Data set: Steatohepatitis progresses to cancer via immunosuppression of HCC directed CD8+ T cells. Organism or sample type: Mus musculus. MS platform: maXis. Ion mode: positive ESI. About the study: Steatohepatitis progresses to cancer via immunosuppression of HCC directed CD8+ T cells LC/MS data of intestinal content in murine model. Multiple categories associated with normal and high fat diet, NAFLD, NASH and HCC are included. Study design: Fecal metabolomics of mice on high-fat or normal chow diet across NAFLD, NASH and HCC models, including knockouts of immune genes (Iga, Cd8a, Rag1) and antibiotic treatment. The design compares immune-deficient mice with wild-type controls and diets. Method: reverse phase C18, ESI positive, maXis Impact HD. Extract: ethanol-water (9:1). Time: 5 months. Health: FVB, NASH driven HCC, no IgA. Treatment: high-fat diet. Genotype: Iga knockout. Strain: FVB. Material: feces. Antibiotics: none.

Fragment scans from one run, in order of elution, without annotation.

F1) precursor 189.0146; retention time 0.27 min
95.064 | 12 / 96.004 | 8
120.000 | 11 / 124.080 | 7
144.073 | 7 / 166.023 | 10
170.163 | 8 / 171.147 | 14
186.864 | 9 / 189.014 | 100

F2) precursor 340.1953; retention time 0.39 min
86.098 | 21 / 87.102 | 2
132.102 | 100 / 133.105 | 12
136.073 | 3 / 162.052 | 2
204.088 | 3 / 211.051 | 2
311.186 | 3 / 338.111 | 3

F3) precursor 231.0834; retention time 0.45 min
84.044 | 9 / 86.098 | 16
100.077 | 8 / 115.052 | 6
132.101 | 30 / 144.086 | 6
171.085 | 8 / 214.072 | 9
215.074 | 6 / 231.083 | 100

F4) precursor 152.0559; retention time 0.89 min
89.060 | 6 / 109.989 | 6
128.018 | 9 / 130.996 | 8
134.956 | 9 / 135.033 | 14
144.106 | 6 / 147.111 | 7
149.036 | 7 / 152.058 | 100

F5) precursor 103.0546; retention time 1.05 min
84.964 | 8 / 95.049 | 10
103.055 | 100

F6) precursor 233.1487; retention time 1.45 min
86.099 | 11 / 150.088 | 12
162.987 | 18 / 165.103 | 15
166.141 | 12 / 169.017 | 12
190.986 | 12 / 215.135 | 17
216.086 | 11 / 233.146 | 100

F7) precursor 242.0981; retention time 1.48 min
86.098 | 21 / 99.043 | 13
127.050 | 100 / 130.085 | 10
156.059 | 7 / 166.058 | 8
175.120 | 7 / 195.109 | 8
205.097 | 8 / 242.101 | 52

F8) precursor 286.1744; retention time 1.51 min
129.101 | 24 / 132.104 | 14
141.102 | 18 / 147.112 | 18
153.042 | 20 / 173.135 | 16
187.107 | 100 / 188.109 | 13
199.141 | 12 / 215.139 | 44

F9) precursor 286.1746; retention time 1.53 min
84.082 | 17 / 138.037 | 12
155.115 | 16 / 169.098 | 20
187.107 | 28 / 197.119 | 12
215.139 | 34 / 229.024 | 35
267.089 | 13 / 286.171 | 100

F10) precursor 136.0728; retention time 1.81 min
96.045 | 4 / 112.546 | 4
136.073 | 100

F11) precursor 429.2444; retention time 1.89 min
197.091 | 8 / 211.142 | 5
213.120 | 5 / 215.138 | 5
217.119 | 9 / 225.086 | 5
314.169 | 5 / 316.156 | 10
427.249 | 17 / 429.244 | 100

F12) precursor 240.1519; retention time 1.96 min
86.097 | 9 / 92.977 | 12
114.092 | 10 / 116.067 | 15
120.082 | 11 / 126.056 | 15
130.085 | 9 / 197.126 | 12
223.155 | 10 / 240.152 | 100

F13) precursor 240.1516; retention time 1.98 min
86.101 | 29 / 110.073 | 25
114.090 | 27 / 116.071 | 27
126.055 | 37 / 166.060 | 32
197.125 | 19 / 211.088 | 15
215.111 | 17 / 240.152 | 100

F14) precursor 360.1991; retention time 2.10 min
86.097 | 100 / 117.037 | 72
129.101 | 25 / 132.105 | 32
183.112 | 48 / 201.122 | 29
229.119 | 34 / 245.132 | 50
358.192 | 40 / 360.199 | 71

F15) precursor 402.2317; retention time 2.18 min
86.098 | 18 / 116.070 | 11
187.105 | 13 / 243.139 | 9
286.177 | 11 / 289.153 | 11
400.164 | 10 / 400.222 | 14
400.260 | 14 / 402.233 | 100

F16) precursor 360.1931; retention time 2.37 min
86.097 | 31 / 116.071 | 13
155.119 | 11 / 183.115 | 11
200.139 | 52 / 228.132 | 46
229.099 | 12 / 229.152 | 78
230.157 | 9 / 360.192 | 100

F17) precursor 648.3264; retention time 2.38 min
156.065 | 14 / 187.143 | 15
213.123 | 38 / 231.132 | 100
232.133 | 18 / 299.121 | 28
314.168 | 12 / 317.128 | 28
645.332 | 13 / 648.321 | 26

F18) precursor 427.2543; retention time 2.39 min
86.096 | 19 / 136.073 | 20
211.144 | 18 / 213.121 | 100
214.126 | 19 / 215.140 | 39
217.117 | 43 / 314.168 | 26
425.269 | 31 / 427.253 | 83

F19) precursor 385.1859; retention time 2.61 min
86.096 | 12 / 116.074 | 18
123.055 | 49 / 127.085 | 26
155.082 | 23 / 240.165 | 12
263.136 | 36 / 268.169 | 13
383.225 | 12 / 385.185 | 100

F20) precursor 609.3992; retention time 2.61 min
181.134 | 25 / 199.142 | 24
213.121 | 74 / 214.122 | 19
270.216 | 20 / 298.211 | 15
362.202 | 12 / 369.291 | 23
397.280 | 28 / 609.396 | 100

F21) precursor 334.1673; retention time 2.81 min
86.101 | 11 / 120.081 | 17
177.101 | 35 / 192.137 | 16
198.093 | 13 / 240.154 | 25
288.165 | 38 / 289.162 | 12
332.175 | 12 / 334.170 | 100

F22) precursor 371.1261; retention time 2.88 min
148.076 | 31 / 149.084 | 6
166.086 | 100 / 167.090 | 11
200.039 | 6 / 228.034 | 7
273.158 | 12 / 291.169 | 49
292.170 | 10 / 371.126 | 6

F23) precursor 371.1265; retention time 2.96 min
84.082 | 4 / 116.071 | 4
148.075 | 27 / 166.085 | 100
167.088 | 10 / 228.027 | 6
255.161 | 5 / 273.155 | 6
291.171 | 46 / 292.171 | 7

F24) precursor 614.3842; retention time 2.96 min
86.098 | 15 / 131.117 | 19
147.077 | 26 / 173.128 | 20
182.081 | 19 / 227.176 | 14
242.150 | 68 / 319.161 | 61
355.233 | 30 / 614.384 | 100

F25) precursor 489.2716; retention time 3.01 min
86.097 | 28 / 116.072 | 25
120.080 | 23 / 136.077 | 25
145.059 | 23 / 173.129 | 19
372.190 | 20 / 378.174 | 30
487.262 | 22 / 489.265 | 100

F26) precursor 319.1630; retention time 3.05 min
86.099 | 28 / 177.108 | 23
188.072 | 21 / 199.088 | 26
205.094 | 26 / 276.153 | 26
299.146 | 32 / 302.164 | 32
317.147 | 35 / 319.161 | 100

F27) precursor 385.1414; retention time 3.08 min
116.071 | 26 / 124.077 | 10
126.053 | 5 / 180.101 | 73
245.128 | 12 / 273.123 | 15
303.168 | 100 / 304.174 | 16
383.206 | 4 / 385.140 | 4

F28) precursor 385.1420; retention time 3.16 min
116.072 | 7 / 120.080 | 7
124.074 | 16 / 138.090 | 4
180.101 | 100 / 181.105 | 11
213.119 | 3 / 303.169 | 71
304.173 | 10 / 383.202 | 5

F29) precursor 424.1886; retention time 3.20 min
116.069 | 12 / 120.080 | 19
124.071 | 10 / 180.101 | 100
181.105 | 10 / 303.168 | 48
304.170 | 15 / 327.135 | 17
422.254 | 14 / 424.184 | 73

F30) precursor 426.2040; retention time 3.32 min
95.087 | 6 / 116.071 | 9
120.082 | 6 / 180.101 | 100
181.103 | 7 / 305.183 | 40
371.270 | 6 / 407.242 | 6
424.184 | 27 / 426.202 | 7
